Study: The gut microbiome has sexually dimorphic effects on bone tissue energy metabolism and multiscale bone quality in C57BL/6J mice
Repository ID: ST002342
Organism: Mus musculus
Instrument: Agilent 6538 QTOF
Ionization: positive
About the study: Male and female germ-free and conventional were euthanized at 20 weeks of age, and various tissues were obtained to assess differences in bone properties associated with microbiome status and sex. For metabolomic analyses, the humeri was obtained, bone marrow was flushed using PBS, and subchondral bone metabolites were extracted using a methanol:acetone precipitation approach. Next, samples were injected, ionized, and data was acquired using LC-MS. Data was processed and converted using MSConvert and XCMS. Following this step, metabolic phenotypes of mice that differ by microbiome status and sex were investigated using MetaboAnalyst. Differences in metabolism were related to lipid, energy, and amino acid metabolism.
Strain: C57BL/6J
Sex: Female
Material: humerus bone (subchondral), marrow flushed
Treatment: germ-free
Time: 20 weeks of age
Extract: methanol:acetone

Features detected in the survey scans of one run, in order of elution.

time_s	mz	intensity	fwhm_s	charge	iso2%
1241	250.174	1.2e3	20	-	-
1244	100.939	5.0e3	15	-	-
1244	142.974	2.7e3	147	-	-
1244	176.986	2.0e3	54	-	-
1244	134.891	1.8e3	25	-	-
1244	214.136	1.3e3	7	-	-
1244	142.958	1.2e3	8	-	-
1245	285.271	1.6e3	31	-	-
1245	126.062	1.4e3	19	-	-
1245	193.159	1.1e3	12	-	-
1246	132.936	2.4e3	27	-	-
1246	153.000	1.5e3	90	-	-
1246	164.916	1.4e3	16	-	-
1246	245.106	1.1e3	16	-	-
1248	115.975	2.7e3	20	-	-
1248	128.960	1.4e3	7	-	-
1248	105.008	1.1e3	16	-	-
1249	305.148	1.4e3	18	-	-
1249	208.906	1.2e3	11	-	-
1251	120.964	4.7e3	12	-	-
1251	135.001	1.8e3	34	-	-
1251	277.205	9.0e2	5	-	-
1252	116.928	4.0e3	144	-	-
1252	149.905	1.8e3	19	-	-
1252	193.928	1.3e3	12	-	-
1252	205.900	8.9e2	11	-	-
1253	118.907	2.1e3	14	-	-
1253	132.099	1.7e3	41	-	-
1253	112.072	8.6e2	10	-	-
1255	217.103	3.6e3	8	-	-
1255	158.972	3.3e3	48	-	-
1255	353.263	3.0e3	53	-	-
1255	201.883	1.3e3	15	-	-
1255	267.113	1.0e3	10	-	-
1256	193.991	2.4e3	187	-	-
1256	110.056	1.9e3	52	-	-
1256	178.024	1.5e3	33	-	-
1256	106.047	1.1e3	22	-	-
1256	116.958	1.1e3	22	-	-
1257	214.915	2.8e3	34	-	-
